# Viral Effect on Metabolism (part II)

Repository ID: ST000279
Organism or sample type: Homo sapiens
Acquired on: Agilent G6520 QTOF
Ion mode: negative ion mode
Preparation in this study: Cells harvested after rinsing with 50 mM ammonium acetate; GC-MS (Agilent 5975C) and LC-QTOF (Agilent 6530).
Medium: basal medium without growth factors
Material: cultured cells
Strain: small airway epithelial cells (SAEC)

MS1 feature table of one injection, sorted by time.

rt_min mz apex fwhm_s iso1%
26.88 415.276 1.6e3 13 -
26.88 451.312 1.5e3 22 -
26.88 663.343 1.4e3 28 -
26.88 232.179 1.4e3 20 -
26.88 625.393 1.3e3 46 -
26.88 114.926 1.1e3 48 -
26.88 457.288 1.1e3 26 -
26.88 338.895 9.6e2 16 -
26.88 321.195 8.9e2 20 -
26.88 665.335 8.6e2 24 -
26.88 254.142 8.4e2 16 -
26.88 574.311 7.6e2 35 -
26.90 287.222 1.4e3 22 -
26.90 327.013 1.4e3 9 -
26.90 446.274 1.3e3 8 -
26.90 566.312 1.3e3 48 -
26.90 389.265 1.1e3 30 -
26.90 217.102 1.1e3 27 -
26.90 513.287 1.0e3 13 -
26.90 443.286 7.6e2 11 -
26.92 180.993 1.4e3 30 -
26.92 621.351 1.3e3 19 -
26.92 517.280 1.1e3 16 -
26.92 178.986 1.1e3 47 -
26.92 500.278 8.2e2 15 -
26.92 273.240 8.0e2 20 -
26.93 199.170 1.7e3 48 -
26.93 485.264 1.3e3 24 -
26.93 207.200 1.2e3 46 -
26.93 352.039 1.1e3 11 -
26.93 580.962 1.1e3 20 -
26.93 471.267 1.1e3 9 -
26.93 318.147 1.1e3 20 -
26.93 291.218 9.6e2 8 -
26.93 470.260 8.8e2 11 -
26.93 261.058 8.1e2 17 -
26.95 431.275 1.4e3 9 -
26.95 117.001 1.3e3 7 -
26.95 255.023 1.2e3 92 -
26.95 537.330 1.1e3 11 -
26.95 286.099 1.0e3 23 -
26.97 489.291 1.6e3 7 -
26.97 220.065 1.5e3 75 -
26.97 286.048 1.3e3 50 -
26.97 194.978 1.2e3 13 -
26.97 195.033 1.2e3 12 -
26.97 278.153 1.1e3 28 -
26.97 337.231 1.1e3 13 -
26.97 263.104 1.0e3 18 -
26.97 279.233 1.0e3 16 -
26.97 299.217 1.0e3 15 -
26.97 514.302 9.7e2 11 -
26.97 224.166 9.6e2 61 -
26.97 505.278 7.6e2 4 -
26.98 235.112 1.1e3 43 -
26.98 502.347 1.1e3 15 -
26.98 401.285 1.1e3 7 -
26.98 228.206 9.9e2 16 -
26.98 623.363 8.1e2 8 -
26.98 215.035 7.9e2 8 -
26.98 479.289 7.7e2 12 -
27.00 291.102 1.5e3 77 -
27.00 263.037 1.4e3 6 -
27.00 478.312 1.2e3 17 -
27.00 392.242 1.1e3 62 -
27.00 563.357 1.1e3 41 -
27.00 429.265 1.0e3 16 -
27.00 439.114 1.0e3 10 -
27.00 775.436 9.6e2 25 -
27.00 439.261 8.3e2 8 -
27.00 611.353 8.1e2 9 -
27.00 423.094 7.9e2 33 -
27.02 275.106 1.7e3 68 -
27.02 437.267 1.6e3 14 -
27.02 293.176 1.5e3 42 -
27.02 404.233 1.4e3 82 -
27.02 361.191 1.2e3 55 -
27.02 593.335 1.1e3 41 -
27.02 334.143 1.1e3 43 -
27.02 350.110 1.0e3 37 -
27.02 514.291 1.0e3 25 -
27.02 540.305 9.2e2 24 -
27.02 269.245 8.3e2 13 -
27.03 132.996 1.7e3 156 -
27.03 383.120 1.1e3 24 -
27.03 499.286 1.0e3 11 -
27.03 325.182 9.0e2 25 -
27.03 352.854 7.8e2 15 -
27.03 311.294 7.8e2 10 -
27.03 257.231 7.7e2 12 -
27.05 311.168 1.7e3 12 -
27.05 462.288 1.2e3 12 -
27.05 564.347 8.8e2 20 -
27.05 377.195 8.5e2 9 -
27.05 288.913 7.6e2 17 -
27.07 210.919 1.7e3 7 -
27.07 351.095 1.6e3 125 -
27.07 236.179 1.3e3 9 -
27.07 254.021 1.2e3 83 -
27.08 217.101 9.5e2 36 -
27.10 489.298 1.6e3 4 -
27.10 477.325 1.3e3 8 -
27.10 210.970 8.1e2 10 -
27.12 344.999 1.6e3 7 -
27.12 345.089 1.5e3 24 -
27.12 132.998 1.5e3 22 -
27.12 415.275 1.4e3 16 -
27.12 262.075 1.2e3 38 -
27.12 195.037 1.2e3 14 -
27.12 268.154 1.2e3 98 -
27.12 627.360 8.5e2 33 -
27.12 168.971 8.3e2 16 -
27.13 274.882 1.0e3 15 -
27.13 471.269 9.6e2 9 -
27.13 601.344 7.6e2 18 62
27.15 271.079 1.3e3 37 -
27.15 205.161 1.1e3 7 -
27.15 446.274 1.1e3 17 -
27.15 513.280 9.3e2 9 -
27.15 492.324 8.3e2 19 -
27.17 650.424 8.9e2 6 -
27.17 306.153 7.9e2 17 -
27.17 495.277 7.9e2 19 -
27.18 490.304 9.9e2 8 -
27.18 429.262 8.3e2 18 -
27.18 472.262 7.8e2 6 -
27.18 388.131 7.6e2 54 -
27.20 263.039 1.3e3 9 -
27.22 462.276 1.0e3 9 -
27.22 420.260 9.6e2 18 -
27.22 261.056 8.5e2 11 -
27.23 198.955 1.0e3 23 -
27.23 183.007 8.0e2 24 -
27.23 450.104 7.7e2 14 -
27.25 257.922 1.3e3 7 -
27.25 957.970 7.8e2 41 -
27.27 192.903 1.2e3 67 -
27.27 261.128 1.2e3 47 -
27.27 621.357 7.6e2 9 -
27.28 344.993 1.5e3 5 -
27.28 470.257 9.1e2 13 -
27.28 383.125 8.8e2 13 -
27.28 234.047 7.8e2 13 -
27.28 423.091 7.6e2 20 -
27.30 470.251 9.5e2 22 -
27.30 356.991 9.1e2 10 -
27.30 625.387 8.3e2 12 -
27.30 297.031 7.9e2 7 -
27.32 583.346 1.6e3 19 -
27.32 276.048 8.3e2 41 -
27.33 318.148 1.2e3 5 -
27.33 176.928 1.0e3 13 -
27.33 356.996 9.4e2 10 -
27.33 287.046 8.5e2 14 -
27.33 168.966 8.3e2 6 -
27.33 249.160 8.3e2 22 -
27.35 605.997 8.8e2 34 -
27.37 271.081 1.2e3 7 -
27.37 196.906 9.3e2 53 -
27.37 566.320 8.6e2 5 -
27.38 321.196 9.4e2 17 -
27.38 325.182 8.3e2 14 -
27.38 171.102 7.7e2 8 -
27.38 775.432 7.5e2 44 -
27.40 341.029 1.1e3 75 -
27.40 369.103 9.1e2 20 -
27.40 286.100 8.0e2 8 -
27.40 491.276 7.8e2 8 -
27.40 563.354 7.8e2 23 -
27.42 391.243 1.3e3 12 -
27.42 415.262 9.2e2 10 -
27.42 584.331 7.6e2 11 -
27.42 617.351 7.5e2 23 -
27.43 318.264 9.0e2 18 -
27.45 236.177 1.3e3 18 -
27.45 417.265 9.5e2 7 -
27.45 396.868 8.8e2 9 -
27.47 347.211 1.2e3 48 -
27.47 565.328 1.0e3 30 -
27.47 420.255 8.5e2 13 -
27.47 457.284 8.1e2 16 -
27.48 365.237 1.5e3 10 -
27.48 460.306 1.0e3 28 -
27.50 352.034 1.3e3 12 -
27.50 406.246 9.5e2 10 -
27.50 436.275 9.4e2 5 -
27.50 706.993 8.9e2 32 -
27.50 263.102 8.2e2 7 -
27.50 276.052 8.0e2 12 -
27.50 248.047 7.9e2 12 -
27.50 270.884 7.8e2 49 -
27.52 345.086 1.5e3 61 -
27.52 236.175 1.1e3 15 -
27.52 366.052 9.5e2 11 -
27.52 248.051 8.1e2 17 -
27.53 263.043 1.2e3 8 -
27.53 286.047 1.0e3 11 -
27.53 538.327 7.9e2 19 -
27.55 624.409 9.5e2 10 -
27.55 566.314 8.7e2 20 -
27.55 176.925 8.0e2 7 -
27.55 234.050 7.6e2 20 -
27.57 334.146 9.3e2 23 -
27.57 419.255 8.7e2 10 -
27.57 269.241 8.1e2 9 -
27.57 178.987 7.9e2 33 -
27.57 415.267 7.8e2 14 -
27.58 191.021 1.2e3 41 -
27.58 621.357 8.0e2 6 -
27.60 119.137 8.5e2 34 -
27.62 293.890 1.1e3 58 -
27.62 316.063 8.2e2 39 -
27.63 307.011 1.3e3 53 -
27.63 423.093 8.0e2 19 -
27.65 271.027 1.5e3 37 -
27.65 361.190 1.2e3 29 -
27.65 418.249 1.2e3 10 -
27.65 286.049 1.1e3 25 -
27.65 420.253 8.8e2 17 -
27.67 297.152 9.2e2 36 -
27.67 248.049 8.7e2 8 -
27.67 406.244 8.5e2 24 -
27.67 490.301 7.6e2 17 -
27.68 391.245 1.5e3 41 -
27.68 583.339 1.3e3 25 53
27.68 326.021 1.0e3 63 -
27.68 624.397 9.4e2 18 -
27.68 593.343 8.5e2 9 -
27.70 211.062 7.8e2 13 -
27.72 448.267 1.7e3 22 -
27.72 417.267 1.1e3 40 -
27.72 625.390 8.8e2 41 -
27.72 446.272 8.6e2 34 -
27.72 196.903 8.5e2 13 -
27.73 261.056 1.1e3 16 -
27.73 383.122 9.5e2 28 -
27.75 236.177 1.0e3 74 -
27.75 225.079 1.0e3 10 -
27.75 263.103 8.4e2 18 -
27.75 445.273 8.3e2 7 -
27.75 325.185 8.2e2 18 -
27.77 487.284 9.0e2 11 -
27.77 134.975 8.6e2 25 -
27.78 344.999 1.5e3 34 -
27.78 337.235 1.3e3 33 -
27.78 192.906 1.0e3 9 -
27.80 168.963 1.1e3 8 -
27.82 337.898 8.3e2 52 -
27.83 474.282 8.9e2 13 -
27.83 269.244 8.5e2 10 -
27.83 487.283 7.9e2 17 -
27.85 176.927 9.4e2 20 -
27.85 462.272 7.6e2 13 -
27.87 294.889 9.1e2 29 -
27.88 261.059 1.2e3 15 -
27.90 352.039 1.7e3 56 -
27.90 195.034 1.3e3 67 -
27.90 194.058 8.3e2 55 -
27.92 234.923 1.6e3 93 -
27.92 448.265 1.2e3 20 -
27.92 341.026 1.1e3 17 -
27.92 420.240 7.5e2 8 -
27.95 609.352 1.4e3 73 -
27.97 334.142 9.4e2 19 -
27.97 377.189 8.5e2 9 -
27.98 565.322 8.6e2 16 -
27.98 563.354 7.9e2 16 -
28.00 211.065 9.5e2 24 -
28.00 168.968 7.7e2 14 -
28.02 194.979 1.1e3 26 -
28.02 276.051 8.5e2 19 -
28.02 224.165 7.8e2 37 -
28.03 475.306 1.2e3 10 -
28.03 254.139 8.5e2 55 -
28.03 134.972 7.8e2 16 -
28.05 474.281 8.0e2 8 -
28.05 366.056 7.6e2 14 -
28.07 117.002 8.9e2 7 -
28.07 198.956 8.6e2 16 -
28.08 220.064 9.8e2 22 -
28.08 583.338 8.3e2 12 -
28.10 191.020 1.6e3 117 -
28.10 234.925 1.3e3 13 -
28.10 365.113 8.4e2 5 -
28.10 364.236 8.3e2 13 -
28.12 138.940 1.5e3 30 -
28.12 263.101 1.0e3 11 -
28.12 383.120 8.0e2 21 -
28.13 344.994 1.2e3 5 -
28.13 463.290 1.2e3 17 -
28.13 361.190 9.7e2 33 -
28.13 608.376 9.5e2 11 -
28.13 334.142 9.3e2 10 -
28.13 392.239 7.8e2 15 -
28.15 396.863 9.8e2 41 -
28.15 565.328 7.9e2 11 -
28.17 253.219 1.5e3 9 -
28.18 347.207 8.9e2 9 -
28.20 130.993 1.4e3 57 -
28.20 207.200 1.1e3 11 -
28.20 430.254 7.7e2 7 -
28.22 352.038 1.3e3 18 -
28.22 404.232 9.9e2 63 -
28.22 366.052 8.6e2 12 -
28.23 271.081 1.6e3 53 -
28.23 345.000 1.2e3 9 -
28.23 334.146 1.0e3 10 -
28.23 489.294 9.2e2 6 -
28.23 194.982 8.5e2 8 -
28.25 356.994 1.3e3 197 -
28.25 274.881 9.0e2 21 -
28.27 224.162 8.0e2 10 -
28.28 448.270 1.1e3 21 -
28.28 347.209 7.7e2 5 -
28.30 592.331 9.7e2 73 -
28.30 234.049 8.0e2 14 -
28.32 345.087 1.4e3 48 -
28.32 286.047 1.0e3 44 -
28.33 599.380 1.1e3 18 -
28.33 365.109 1.0e3 77 -
28.33 402.994 8.5e2 27 -
28.37 341.030 1.2e3 9 -
28.37 423.092 7.7e2 17 -
28.38 448.264 1.4e3 72 -
28.38 271.026 1.3e3 20 -
28.38 311.170 1.2e3 79 -
28.38 608.384 1.1e3 17 -
28.38 365.242 1.0e3 9 -
28.38 261.127 9.8e2 55 -
28.38 460.299 8.3e2 27 -
28.40 185.154 8.8e2 31 -
28.42 248.047 1.2e3 19 -
28.43 254.025 8.0e2 12 -
28.45 391.241 1.1e3 38 -
28.45 383.118 9.4e2 22 -
28.45 334.146 8.3e2 17 -
28.45 287.911 7.9e2 15 -
28.45 583.345 7.9e2 21 -
28.47 1015.984 1.2e3 70 -
28.48 307.011 1.6e3 20 -
28.48 565.327 7.7e2 30 -
28.50 341.028 1.2e3 40 29
28.50 286.102 1.2e3 91 -
28.50 489.293 8.0e2 14 -
28.52 297.028 1.1e3 16 -
28.52 270.882 7.9e2 17 -
28.53 293.178 9.7e2 19 -
28.53 198.955 9.3e2 20 -
28.55 210.929 1.7e3 7 -
28.55 250.984 8.0e2 7 -
28.58 259.922 8.6e2 22 -
28.58 234.050 8.6e2 15 -
28.60 480.969 1.0e3 60 -
28.60 196.903 9.1e2 9 -
28.60 135.971 7.8e2 60 -
28.62 220.064 1.1e3 22 -
28.62 417.269 1.0e3 23 -
28.62 352.856 9.5e2 65 -
28.62 347.212 9.4e2 20 -
28.62 608.382 8.9e2 13 -
28.62 297.033 8.8e2 8 -
28.62 176.930 8.2e2 8 -
28.63 594.961 1.2e3 58 -
28.63 463.292 1.0e3 7 -
28.63 194.982 8.1e2 17 -
28.65 261.057 1.3e3 69 -
28.65 414.249 1.3e3 10 -
28.65 352.036 1.3e3 82 -
28.65 291.101 1.2e3 78 -
28.65 263.103 9.2e2 8 -
28.65 257.926 7.8e2 23 -
28.65 462.280 7.6e2 17 -
28.67 268.156 9.9e2 46 -
28.67 599.373 9.0e2 13 -
28.70 262.077 1.0e3 7 -
28.70 293.890 8.6e2 13 -
28.72 271.024 1.4e3 28 -
28.72 608.376 9.1e2 13 -
28.73 325.184 1.1e3 55 -
28.75 129.092 1.0e3 93 -
28.75 476.330 8.1e2 7 -
28.77 262.074 1.2e3 106 -
28.77 297.151 9.7e2 57 -
28.78 207.199 1.2e3 7 -
28.78 211.066 8.4e2 7 -
28.78 254.138 7.9e2 20 -
28.80 327.015 1.7e3 189 -
28.80 248.047 1.2e3 18 -
28.80 344.999 1.2e3 11 -
28.82 196.997 1.2e3 6 -
28.82 365.246 9.6e2 11 -
28.82 138.020 9.0e2 8 -
28.83 255.025 1.2e3 18 -
28.83 489.306 9.9e2 17 -
28.85 220.063 1.1e3 9 -
28.85 250.033 7.8e2 4 -
28.87 225.079 1.3e3 81 -
28.87 430.973 1.2e3 65 -
28.87 196.995 1.2e3 23 -
28.88 418.249 1.1e3 22 -
